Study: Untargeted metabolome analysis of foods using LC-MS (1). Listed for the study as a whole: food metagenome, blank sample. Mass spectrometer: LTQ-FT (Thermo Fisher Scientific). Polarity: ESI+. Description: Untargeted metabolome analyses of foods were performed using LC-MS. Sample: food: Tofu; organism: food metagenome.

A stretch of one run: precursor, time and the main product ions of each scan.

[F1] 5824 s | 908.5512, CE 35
MZ	891.339	847.292	803.305	787.244	743.256	699.243	683.252	655.386	520.925	477.311	329.198	309.041
Intensity	100	4	3	57	4	4	4	5	4	5	5	4

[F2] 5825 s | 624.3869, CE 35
MZ	483.452
Intensity	100

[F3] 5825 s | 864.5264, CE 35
MZ	848.361	847.294	829.383	803.889	744.335	743.211	700.335	699.396	698.549	656.520	640.337	639.160	612.287	552.243	551.388	523.096	521.114	478.177	329.250	311.200
Intensity	100	64	3	3	44	41	6	3	4	4	3	5	8	3	4	4	4	4	5	5

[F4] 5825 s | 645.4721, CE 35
MZ	627.458	609.489	585.345	545.324	529.464	421.343	419.478	351.260	295.251	277.209
Intensity	100	3	6	5	5	3	3	11	4	10

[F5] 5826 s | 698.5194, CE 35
MZ	681.790	680.878	680.253	667.554	663.556	662.758	656.619	645.396	613.794	611.527	593.247	585.034	572.310	569.432	563.477	523.326	511.255	505.477	398.311	351.287	287.706
Intensity	25	32	44	61	81	100	23	80	27	8	33	19	18	19	27	40	34	45	20	15	7

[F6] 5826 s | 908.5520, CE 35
MZ	891.285	787.417	743.366	688.369	683.289	583.283	477.155	460.825	329.296
Intensity	100	67	13	4	6	3	4	4	16

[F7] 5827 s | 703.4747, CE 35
MZ	687.564	686.366	659.453	646.568	605.234	604.109	603.394	590.264	589.490	580.500	579.538	546.516	545.442	461.284	411.389	410.654	409.428	391.469	374.301	373.288	353.374	335.341	317.067	236.970
Intensity	16	6	8	9	11	43	20	10	13	20	9	32	51	40	13	16	99	52	12	65	100	15	20	7

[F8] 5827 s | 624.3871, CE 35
MZ	483.460
Intensity	100

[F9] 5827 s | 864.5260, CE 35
MZ	848.853	848.218	847.284	830.613	804.538	795.763	765.760	760.415	751.843	744.178	743.305	726.183	721.253	700.188	697.151	669.891	655.700	640.080	609.136	608.089	595.704	550.243	478.393	463.554	329.049	271.166	265.053	249.295
Intensity	4	100	71	5	3	3	3	6	4	47	23	5	3	5	6	4	4	7	4	3	3	5	12	4	9	3	5	3

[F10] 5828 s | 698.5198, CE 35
MZ	663.331	654.767	645.414	627.566	521.725	406.223
Intensity	100	55	13	19	30	35

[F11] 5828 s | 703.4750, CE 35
MZ	686.394	685.387	654.360	643.518	617.737	604.689	603.416	602.494	589.526	568.081	547.452	546.614	545.458	410.439	409.419	392.393	391.367	390.391	389.023	373.376	336.668	335.991	318.386	317.237
Intensity	7	40	4	4	4	17	40	6	8	4	6	13	31	6	100	6	11	3	3	28	5	6	10	40

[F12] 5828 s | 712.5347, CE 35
MZ	696.380	694.245	679.685	678.269	671.498	665.796	647.558	628.708	579.395	573.557	547.833	546.627	543.359	522.654	472.461	461.132	421.382	413.298	383.425	335.135	277.133
Intensity	14	34	7	9	33	18	46	53	27	31	19	51	100	12	18	18	37	64	25	12	12

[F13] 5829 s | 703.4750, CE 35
MZ	687.579	686.492	685.614	604.591	603.489	589.462	563.479	561.630	546.642	545.484	410.372	409.343	392.367	391.315	374.349	373.350	354.360	353.323	318.345	317.240
Intensity	5	11	30	14	39	13	5	3	10	51	29	100	4	16	6	35	4	72	7	48

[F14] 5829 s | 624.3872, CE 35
MZ	606.550	483.391
Intensity	3	100

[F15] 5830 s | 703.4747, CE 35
MZ	686.391	685.515	605.856	604.599	603.524	589.533	563.379	546.415	545.521	409.418	407.306	391.433	390.789	373.291	353.370	351.385	335.310	317.280	221.205
Intensity	15	42	5	12	35	6	7	5	23	100	5	14	4	22	42	3	19	32	3

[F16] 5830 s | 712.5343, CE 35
MZ	697.399	696.474	683.083	677.859	670.253	661.731	647.365	646.534	645.788	643.463	641.382	629.714	628.607	627.793	609.529	579.245	561.614	547.289	546.286	543.556	522.505	521.431	505.535	477.845	453.399	423.290	389.200	275.908
Intensity	22	74	20	38	48	62	35	41	21	25	32	43	60	28	31	100	65	51	22	43	22	30	58	26	40	19	23	18

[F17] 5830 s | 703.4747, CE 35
MZ	687.612	686.625	685.737	644.489	637.257	619.706	604.566	603.506	590.556	589.513	581.523	563.273	546.582	545.480	487.375	410.432	409.390	393.313	392.172	391.318	374.343	373.359	354.355	353.382	335.360	318.385	317.309	295.228
Intensity	5	41	29	5	6	5	26	67	7	10	5	12	20	53	4	41	100	9	11	42	10	56	11	94	31	12	44	4

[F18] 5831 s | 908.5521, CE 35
MZ	892.324	891.298	848.288	788.278	787.176	740.416	672.437	613.498	612.283	522.256	478.405	477.416	330.255	329.259
Intensity	100	18	4	30	6	4	3	4	7	6	5	5	5	13

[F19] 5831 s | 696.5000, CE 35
MZ	679.543	678.612	665.407	664.460	661.769	661.002	653.255	643.295	636.165	633.388	632.029	625.182	610.230	608.306	606.463	543.303	528.460	519.616	507.378	503.173	499.611	484.300	451.508	431.327	383.303	347.317	313.070	270.938
Intensity	16	9	99	100	28	9	9	25	7	6	7	9	8	22	7	16	7	10	11	10	7	10	14	7	16	12	6	11

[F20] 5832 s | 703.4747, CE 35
MZ	686.650	686.021	685.308	619.429	617.451	616.377	604.523	603.489	602.500	589.559	563.506	547.458	546.593	545.550	481.232	479.416	434.388	428.905	409.383	373.283	354.268	353.331	351.313	335.284	333.368	318.366	317.356	223.009
Intensity	16	7	80	6	13	22	31	62	11	17	9	5	9	51	6	5	5	7	100	53	13	99	15	25	8	5	52	6

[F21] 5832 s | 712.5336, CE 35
MZ	697.824	679.109	678.299	664.650	661.559	647.504	646.436	643.773	629.385	628.495	611.697	585.402	579.391	577.297	573.361	564.307	561.530	547.512	546.480	545.305	543.500	524.296	523.351	522.376	507.407	506.395	423.360	410.717
Intensity	11	25	24	13	15	23	100	11	32	40	11	12	16	14	11	12	60	25	51	25	27	13	20	11	24	40	14	13

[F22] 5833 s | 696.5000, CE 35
MZ	679.512	678.315	669.136	665.528	664.639	661.539	653.458	650.244	647.488	636.658	629.359	624.209	620.397	595.544	576.353	566.593	543.441	542.425	534.634	525.300	501.003	467.761	458.905	437.257	419.265	416.146	384.360	246.225
Intensity	30	36	6	68	100	18	22	8	12	13	22	16	7	6	13	11	24	11	7	6	39	16	6	11	7	6	13	6

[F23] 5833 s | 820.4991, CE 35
MZ	803.942	803.240	759.305	699.278	655.032	595.194	417.051	373.338	329.221	311.227	267.216
Intensity	3	100	4	67	6	11	4	6	5	5	4

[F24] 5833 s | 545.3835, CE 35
MZ	528.657	527.525	512.964	510.485	509.482	471.211	467.853	447.277	438.376	435.316	431.529	420.907	401.165	387.141	367.216	321.260	295.132	293.155	277.259	259.257	195.132	189.238	185.183	179.209
Intensity	6	96	3	3	11	5	11	11	5	5	3	5	12	12	4	3	16	4	100	10	9	7	17	4

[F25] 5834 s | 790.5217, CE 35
MZ	773.307	772.306	754.341	736.544	672.380	654.553	649.437	632.705	632.036	614.488	613.520	531.385	529.126	491.486
Intensity	6	99	100	10	21	59	4	3	82	33	17	4	3	15

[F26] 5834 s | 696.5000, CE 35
MZ	679.400	678.367	669.479	665.432	664.468	663.041	661.201	650.270	647.412	643.634	636.688	631.814	608.954	599.460	595.489	590.227	572.423	561.726	559.576	551.635	545.774	532.553	497.772	485.249	463.529	423.502	401.212	228.097
Intensity	19	29	8	100	100	20	9	28	13	15	17	19	23	13	8	17	10	10	9	7	16	12	10	16	19	14	11	10

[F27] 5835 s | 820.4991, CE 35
MZ	803.340	728.342	699.237	655.283	624.849	595.361	593.548	551.264	520.895	477.459	476.321	374.915	329.134	322.325
Intensity	100	3	62	3	5	17	4	5	6	7	3	3	3	4

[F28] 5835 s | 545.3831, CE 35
MZ	527.592	526.905	510.308	499.733	496.290	487.741	481.059	477.993	473.383	471.782	463.396	453.428	439.408	431.194	426.789	401.165	386.125	377.391	373.157	359.257	351.308	331.286	315.358	295.200	277.164	263.285	223.229	184.932
Intensity	27	10	5	16	17	4	6	4	9	4	9	16	5	4	5	6	6	6	8	5	4	7	4	12	100	4	6	5

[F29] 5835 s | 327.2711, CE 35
MZ	310.899	310.195	297.096	282.198	250.048	228.095
Intensity	4	100	7	3	4	3

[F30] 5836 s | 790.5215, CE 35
MZ	773.139	772.361	771.174	754.480	736.864	736.205	672.690	672.067	654.566	649.383	632.378	631.585	614.448	613.551	531.391
Intensity	11	100	3	72	3	7	4	8	42	4	24	15	17	9	4

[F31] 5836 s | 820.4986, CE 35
MZ	803.290	715.186	699.285	595.315	477.239	329.219	309.291
Intensity	100	4	53	5	4	8	3

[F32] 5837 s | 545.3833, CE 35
MZ	527.494	526.502	513.093	509.609	496.462	495.451	494.795	489.475	477.489	471.458	453.419	445.389	435.413	431.425	425.498	421.403	355.794	351.189	349.288	333.325	295.266	277.194	242.955	241.219	231.173	188.991	179.049
Intensity	77	12	4	9	10	5	5	4	3	7	3	4	6	14	4	7	4	5	4	5	18	100	3	13	6	3	6

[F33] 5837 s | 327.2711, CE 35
MZ	310.236	297.175	292.265	279.244	250.071	228.110	214.090
Intensity	100	6	6	4	8	4	3

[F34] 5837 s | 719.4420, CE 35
MZ	701.700	700.900	683.215	670.008	657.480	655.406	637.703	632.010	619.392	611.521	605.440	593.561	591.230	589.370	577.700	577.023	563.495	559.454	533.930	479.143	407.322	397.423	391.414	387.406	351.148	335.375	320.286	294.945
Intensity	48	61	9	7	8	12	5	11	36	7	11	100	10	26	13	13	58	5	6	6	15	6	31	10	23	17	6	7

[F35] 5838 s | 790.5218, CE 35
MZ	773.379	772.416	754.507	753.906	672.457	654.501	632.374	631.600	614.482	613.532	605.666	531.475	491.419
Intensity	6	100	51	6	15	39	34	16	21	7	3	4	9

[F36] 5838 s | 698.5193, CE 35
MZ	682.547	681.572	664.828	663.572	662.662	646.616	629.632	623.227	614.660	601.574	599.733	585.229	553.427	546.356	527.513	511.431	509.340	506.538	486.464	477.268	463.939	396.483	389.187	344.401	334.330	332.133	273.229	229.131
Intensity	12	100	14	34	14	17	14	18	10	20	15	13	10	9	11	36	10	25	14	11	35	14	8	9	9	11	8	11

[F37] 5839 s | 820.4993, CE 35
MZ	804.262	803.319	794.587	778.511	759.527	754.783	726.449	700.393	699.163	697.623	689.580	656.088	611.329	610.219	596.669	595.067	521.276	480.054	478.235	455.155	419.993	374.299	329.364	309.972	250.220	249.011
Intensity	96	100	4	4	14	5	9	24	54	6	4	5	6	3	14	9	4	3	5	4	4	3	14	5	4	6

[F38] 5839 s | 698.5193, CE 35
MZ	683.517	682.864	682.057	664.039	651.424	626.522	615.246	613.611	603.551	602.330	601.629	596.349	587.517	586.658	577.481	565.253	547.567	527.396	444.479	430.036	391.479	389.337	343.403	334.944	333.288	276.273	265.154	243.187
Intensity	54	42	43	15	32	11	100	17	22	11	48	14	56	19	25	15	10	26	11	16	10	21	15	13	23	13	11	13

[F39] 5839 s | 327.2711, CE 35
MZ	311.185	310.276	297.214	250.162	228.098	213.959	184.944	129.040
Intensity	6	100	8	7	12	9	3	3

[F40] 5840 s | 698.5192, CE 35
MZ	681.780	681.032	663.600	658.226	653.423	641.481	630.952	614.416	612.890	601.581	595.729	559.718	551.386	546.413	545.508	528.529	527.680	524.481	523.419	512.594	511.597	509.726	448.459	417.324	405.415	317.176	312.977	293.241
Intensity	100	53	26	16	20	11	32	20	21	30	17	45	24	20	16	22	17	31	21	57	26	12	13	41	12	43	11	32

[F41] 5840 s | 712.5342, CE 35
MZ	694.259	677.171	663.475	659.528	645.406	627.468	563.557	562.878	545.394	527.404	523.358	522.716	521.424	505.403	439.366	421.386	367.087	355.226	351.308	349.328
Intensity	6	9	7	6	40	53	4	6	100	3	10	5	5	54	4	4	3	5	5	5

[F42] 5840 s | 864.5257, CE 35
MZ	847.188	829.213	771.069	743.286	699.253	655.240	639.195	551.561	521.057	477.307	371.349	329.295	311.145	309.159
Intensity	100	4	3	70	6	5	8	4	3	7	4	17	4	3

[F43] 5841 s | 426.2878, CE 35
MZ	414.414	409.083	408.132	392.408	391.221	390.304	381.363	379.070	377.288	376.099	375.313	373.384	366.259	356.200	353.306	350.307	347.167	343.246	342.298	331.929	328.792	281.311	270.752	202.125	194.941	177.097	171.177
Intensity	8	11	100	3	3	15	9	4	8	4	5	6	13	11	3	7	3	14	3	24	5	12	3	4	7	4	4

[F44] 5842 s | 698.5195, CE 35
MZ	681.967	654.625	641.518	628.517	584.315	564.123	546.227	511.211	509.395	479.728	460.492	431.449	296.992	226.894
Intensity	71	38	57	49	60	51	30	61	95	30	53	100	23	77

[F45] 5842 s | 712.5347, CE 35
MZ	694.553	677.167	663.356	661.288	653.310	645.646	644.774	641.591	627.503	577.131	563.470	545.511	529.396	527.659	522.862	521.075	505.341	494.369	486.203	464.661	454.225	449.289	445.445	439.309	337.264	319.171	285.029	227.247
Intensity	15	11	21	4	15	67	10	10	45	5	11	100	16	5	15	26	32	3	9	4	4	10	12	8	5	3	4	9

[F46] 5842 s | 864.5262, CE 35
MZ	847.333	846.631	803.268	743.215	741.173	699.270	655.265	639.197	611.071	477.305	329.152
Intensity	100	19	3	62	3	5	4	10	3	7	8

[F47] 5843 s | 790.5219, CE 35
MZ	773.410	772.575	759.264	755.417	754.242	737.348	673.356	672.281	655.537	654.529	650.503	633.331	632.540	631.762	615.500	614.628	613.634	532.624	491.919
Intensity	87	15	5	100	12	17	32	21	57	20	7	26	23	7	12	22	5	4	5

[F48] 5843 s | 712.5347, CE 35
MZ	696.357	695.363	694.389	678.384	663.313	660.690	646.508	645.444	628.381	627.503	564.423	563.260	547.226	546.364	545.406	539.548	523.644	522.377	521.519	506.464	505.221	496.138	450.447	413.485	406.366	393.126	351.382	228.284
Intensity	4	16	9	8	3	7	28	34	43	18	8	7	3	100	76	6	11	5	9	26	7	4	6	3	4	5	5	5

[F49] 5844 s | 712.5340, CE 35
MZ	677.462	645.567	644.899	627.454	571.805	563.319	545.416	541.592	539.429	525.506	523.418	521.709	505.430	469.346	459.476	437.878	417.456	391.300	351.352
Intensity	9	34	5	40	11	6	100	4	6	3	9	13	22	5	5	7	5	6	3

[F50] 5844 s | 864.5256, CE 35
MZ	847.346	818.231	803.247	743.374	699.371	653.163	639.357	592.964	523.425	477.242	329.363
Intensity	100	3	5	58	4	5	10	4	4	4	3

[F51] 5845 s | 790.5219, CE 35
MZ	773.458	772.346	755.347	754.223	737.590	731.479	673.370	672.364	655.536	654.615	633.429	632.397	615.447	614.687	603.542	532.397
Intensity	100	19	62	18	5	3	28	9	50	19	17	18	10	14	5	8
